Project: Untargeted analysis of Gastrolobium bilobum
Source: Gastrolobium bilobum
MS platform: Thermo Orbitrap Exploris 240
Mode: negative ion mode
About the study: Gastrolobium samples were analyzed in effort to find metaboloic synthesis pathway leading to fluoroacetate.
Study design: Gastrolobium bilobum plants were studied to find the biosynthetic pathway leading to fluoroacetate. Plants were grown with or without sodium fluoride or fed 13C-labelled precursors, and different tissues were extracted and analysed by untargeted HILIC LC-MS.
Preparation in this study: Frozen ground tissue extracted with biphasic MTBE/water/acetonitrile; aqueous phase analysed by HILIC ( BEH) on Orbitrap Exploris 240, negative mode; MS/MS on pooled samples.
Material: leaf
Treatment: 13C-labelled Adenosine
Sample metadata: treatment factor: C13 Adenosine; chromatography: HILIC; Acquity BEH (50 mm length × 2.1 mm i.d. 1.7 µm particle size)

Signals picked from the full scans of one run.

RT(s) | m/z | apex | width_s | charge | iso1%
107 | 328.0900 | 6.2e4 | 1 | - | -
107 | 188.9418 | 5.7e4 | 1 | - | -
107 | 366.0460 | 5.3e4 | 1 | - | -
107 | 232.9320 | 4.3e5 | 1 | 1 | 20
107 | 187.9418 | 4.0e5 | 1 | - | -
107 | 142.9817 | 2.7e5 | 2 | - | -
107 | 210.9314 | 1.3e5 | 8 | - | -
107 | 226.9964 | 1.1e5 | 1 | - | -
107 | 233.9299 | 9.1e4 | 2 | - | -
107 | 212.9649 | 5.5e4 | 2 | - | -
107 | 220.9596 | 1.1e5 | 2 | - | -
107 | 187.0976 | 1.1e5 | 1 | - | -
107 | 356.0984 | 5.7e4 | 1 | - | -
107 | 199.0111 | 5.4e4 | 1 | - | -
107 | 99.0088 | 5.2e4 | 5 | - | -
107 | 176.9493 | 5.1e4 | 3 | - | -
108 | 93.0079 | 5.0e5 | 2 | - | -
108 | 187.0379 | 3.8e5 | 1 | - | -
108 | 265.0541 | 9.4e4 | 1 | - | -
108 | 371.0982 | 8.2e4 | 1 | - | -
108 | 160.0616 | 6.6e4 | 2 | - | -
108 | 182.9780 | 6.2e4 | 6 | - | -
108 | 208.9858 | 6.1e4 | 7 | - | -
108 | 272.8834 | 5.0e4 | 3 | - | -
108 | 197.0667 | 3.8e5 | 1 | 1 | 10
108 | 151.0612 | 3.5e5 | 1 | - | -
108 | 189.0349 | 1.6e5 | 1 | - | -
108 | 389.1121 | 1.0e5 | 1 | - | -
108 | 177.9032 | 6.9e4 | 7 | - | -
108 | 227.0550 | 6.4e4 | 1 | - | -
108 | 112.0153 | 5.7e4 | 10 | - | -
108 | 286.9119 | 4.9e4 | 3 | - | -
108 | 250.9817 | 4.7e4 | 7 | - | -
108 | 208.9346 | 3.1e5 | 6 | - | -
108 | 146.9660 | 3.0e5 | 4 | - | -
108 | 410.8647 | 1.8e5 | 9 | - | -
108 | 235.9536 | 9.6e4 | 3 | - | -
108 | 184.9844 | 5.4e4 | 5 | - | -
108 | 146.9386 | 2.7e5 | 11 | - | -
108 | 335.8910 | 9.3e4 | 2 | - | -
108 | 232.7638 | 7.9e4 | 2 | - | -
108 | 248.8873 | 6.7e4 | 2 | - | -
108 | 264.9345 | 3.5e5 | 10 | - | -
108 | 232.9246 | 8.5e4 | 8 | - | -
108 | 220.0826 | 3.6e5 | 1 | 1 | 12
108 | 334.0757 | 3.6e5 | 1 | 1 | 15
108 | 443.1196 | 1.4e5 | 1 | - | -
108 | 119.0350 | 1.3e5 | 2 | - | -
108 | 523.1223 | 8.2e4 | 1 | - | -
108 | 230.7663 | 5.1e4 | 1 | - | -
108 | 386.8417 | 4.8e4 | 4 | - | -
109 | 241.0466 | 1.7e5 | 2 | - | -
109 | 533.1513 | 1.5e5 | 1 | 1 | 40
109 | 138.8601 | 1.6e5 | 11 | - | -
109 | 435.0911 | 1.4e5 | 1 | - | -
109 | 384.0724 | 7.3e4 | 2 | - | -
109 | 330.1195 | 1.5e5 | 1 | - | -
109 | 102.9488 | 5.5e4 | 4 | - | -
109 | 513.0341 | 4.8e4 | 1 | - | -
109 | 154.9474 | 6.6e4 | 8 | - | -
109 | 366.0963 | 5.6e4 | 1 | - | -
109 | 356.0725 | 1.1e5 | 1 | - | -
109 | 80.0017 | 5.2e4 | 4 | - | -
109 | 288.0853 | 2.3e5 | 1 | - | -
109 | 283.0685 | 1.6e5 | 1 | - | -
109 | 174.9539 | 1.2e5 | 6 | - | -
109 | 351.0560 | 9.7e4 | 1 | - | -
110 | 160.0074 | 1.3e5 | 1 | - | -
110 | 227.0581 | 7.5e4 | 1 | - | -
110 | 174.0170 | 6.5e4 | 1 | - | -
110 | 172.9579 | 6.3e5 | 10 | - | -
110 | 299.0774 | 1.7e5 | 1 | 1 | 21
110 | 129.0194 | 1.6e5 | 2 | - | -
110 | 182.0459 | 1.5e5 | 1 | - | -
110 | 188.0564 | 1.0e5 | 2 | - | -
110 | 549.0836 | 7.1e4 | 1 | - | -
110 | 233.9362 | 5.5e4 | 2 | - | -
110 | 503.0782 | 5.0e4 | 2 | - | -
110 | 481.0965 | 2.4e5 | 2 | 1 | 21
110 | 162.9870 | 4.8e4 | 2 | - | -
110 | 345.0828 | 5.4e5 | 1 | 1 | 22
110 | 155.0098 | 3.5e5 | 1 | - | -
110 | 367.0643 | 8.3e4 | 1 | - | -
110 | 231.9243 | 4.8e4 | 3 | - | -
110 | 335.0540 | 1.7e5 | 1 | - | -
110 | 289.0598 | 1.7e5 | 1 | - | -
110 | 316.0786 | 9.4e4 | 1 | - | -
110 | 111.0200 | 8.7e4 | 1 | - | -
110 | 174.0772 | 7.0e4 | 1 | - | -
110 | 196.9943 | 6.9e4 | 3 | - | -
110 | 291.0566 | 6.1e4 | 1 | - | -
110 | 258.0752 | 5.9e4 | 1 | - | -
110 | 227.0541 | 5.9e4 | 1 | - | -
110 | 222.0984 | 5.3e4 | 1 | - | -
110 | 313.1141 | 5.0e5 | 1 | 1 | 10
110 | 355.1037 | 2.5e5 | 1 | - | -
110 | 68.9957 | 2.0e5 | 6 | - | -
110 | 303.0852 | 1.7e5 | 1 | - | -
110 | 381.1016 | 1.2e5 | 1 | - | -
110 | 219.9630 | 8.3e4 | 6 | - | -
110 | 88.0040 | 6.5e4 | 9 | - | -
110 | 362.0731 | 6.4e4 | 2 | - | -
110 | 330.1043 | 9.9e4 | 1 | - | -
110 | 423.0911 | 5.8e4 | 1 | - | -
110 | 200.9530 | 5.7e4 | 2 | - | -
111 | 173.9575 | 8.0e4 | 7 | - | -
111 | 89.0244 | 5.8e5 | 2 | - | -
111 | 375.0934 | 2.0e5 | 1 | 1 | 18
111 | 244.9854 | 1.4e5 | 16 | - | -
111 | 393.0804 | 7.6e4 | 1 | - | -
111 | 365.0644 | 6.1e4 | 1 | - | -
111 | 100.9048 | 5.9e4 | 2 | - | -
111 | 269.0878 | 5.5e4 | 1 | - | -
111 | 144.9774 | 3.2e5 | 10 | - | -
111 | 325.0930 | 3.0e5 | 1 | 1 | 24
111 | 98.9719 | 2.6e5 | 9 | - | -
111 | 397.0751 | 1.0e5 | 1 | - | -
111 | 286.9508 | 9.9e4 | 6 | - | -
111 | 341.1090 | 9.2e4 | 1 | - | -
111 | 371.0984 | 5.4e4 | 1 | - | -
111 | 159.8694 | 4.8e4 | 4 | - | -
111 | 218.9634 | 6.3e5 | 9 | - | -
111 | 329.0880 | 2.5e5 | 1 | - | -
111 | 238.9317 | 1.2e5 | 5 | - | -
111 | 230.7663 | 8.1e4 | 2 | - | -
111 | 285.9086 | 7.4e4 | 7 | - | -
111 | 328.9043 | 5.7e4 | 4 | - | -
111 | 247.9600 | 4.8e4 | 1 | - | -
111 | 384.8621 | 9.1e4 | 3 | - | -
111 | 226.8013 | 8.9e4 | 4 | - | -
111 | 234.7615 | 8.8e4 | 2 | - | -
111 | 316.8747 | 7.4e4 | 7 | - | -
111 | 227.0569 | 7.0e4 | 1 | - | -
111 | 272.8831 | 5.3e4 | 2 | - | -
111 | 184.9159 | 4.8e4 | 9 | - | -
111 | 383.0597 | 8.8e4 | 1 | - | -
112 | 315.0722 | 4.5e5 | 1 | - | -
112 | 462.8784 | 2.0e5 | 5 | - | -
112 | 224.8034 | 1.3e5 | 6 | - | -
112 | 395.8937 | 5.3e4 | 6 | - | -
112 | 260.9163 | 4.8e4 | 3 | - | -
112 | 197.9631 | 1.9e5 | 3 | - | -
112 | 232.7639 | 1.2e5 | 2 | - | -
112 | 66.0098 | 1.0e5 | 2 | - | -
112 | 178.8152 | 4.8e4 | 5 | - | -
112 | 435.8942 | 5.7e4 | 3 | - | -
112 | 155.8742 | 2.5e5 | 6 | - | -
112 | 157.8720 | 1.4e5 | 3 | - | -
112 | 328.0453 | 1.2e5 | 1 | - | -
112 | 306.9192 | 1.0e5 | 5 | - | -
112 | 443.8652 | 5.8e4 | 3 | - | -
112 | 310.9310 | 5.3e4 | 5 | - | -
112 | 530.8657 | 1.1e5 | 3 | - | -
112 | 396.8921 | 6.2e4 | 4 | - | -
112 | 472.8337 | 5.8e4 | 7 | - | -
113 | 367.9066 | 1.2e5 | 4 | - | -
113 | 478.8520 | 7.6e4 | 7 | - | -
113 | 210.8841 | 5.1e4 | 2 | - | -
113 | 254.9604 | 7.8e4 | 1 | - | -
113 | 125.9000 | 5.3e4 | 3 | - | -
113 | 157.0619 | 2.7e5 | 1 | - | -
113 | 293.0491 | 1.3e5 | 1 | 1 | 23
113 | 256.9582 | 6.4e4 | 1 | - | -
113 | 109.0407 | 5.2e4 | 1 | - | -
113 | 385.1143 | 4.8e4 | 1 | - | -
113 | 215.0328 | 2.8e5 | 5 | 1 | 23
113 | 392.8956 | 5.2e4 | 4 | - | -
113 | 442.8944 | 4.9e4 | 3 | - | -
113 | 129.9758 | 3.6e5 | 5 | - | -
113 | 332.9219 | 2.7e5 | 9 | - | -
113 | 123.9021 | 1.0e5 | 8 | - | -
113 | 100.9048 | 9.2e4 | 1 | - | -
113 | 242.9435 | 5.4e4 | 6 | - | -
113 | 394.8907 | 5.6e5 | 5 | - | -
113 | 258.9159 | 3.9e5 | 9 | - | -
113 | 212.9792 | 2.2e5 | 9 | - | -
113 | 168.9894 | 1.2e5 | 3 | - | -
113 | 242.0518 | 7.4e4 | 2 | - | -
113 | 201.0382 | 5.2e4 | 3 | - | -
114 | 326.9034 | 4.7e5 | 8 | 1 | 9
114 | 75.0087 | 2.4e5 | 14 | - | -
114 | 163.9858 | 9.9e4 | 3 | - | -
114 | 219.0147 | 9.6e4 | 3 | - | -
114 | 292.9971 | 7.6e4 | 1 | - | -
114 | 144.8944 | 7.0e4 | 2 | - | -
114 | 203.0561 | 6.9e4 | 1 | - | -
114 | 256.0673 | 5.6e4 | 1 | - | -
114 | 98.9068 | 2.6e5 | 1 | - | -
114 | 100.9052 | 1.2e5 | 1 | - | -
114 | 142.8967 | 1.1e5 | 1 | - | -
114 | 143.0350 | 8.7e4 | 2 | - | -
114 | 145.0507 | 7.8e4 | 2 | - | -
114 | 265.1194 | 7.5e4 | 1 | - | -
114 | 240.9455 | 5.6e4 | 3 | - | -
114 | 296.9407 | 5.1e4 | 1 | - | -
114 | 262.9760 | 5.0e4 | 5 | - | -
114 | 269.0879 | 4.8e4 | 2 | - | -
114 | 231.9241 | 4.8e4 | 2 | - | -
114 | 118.9925 | 5.0e5 | 3 | - | -
114 | 80.9748 | 3.6e5 | 13 | - | -
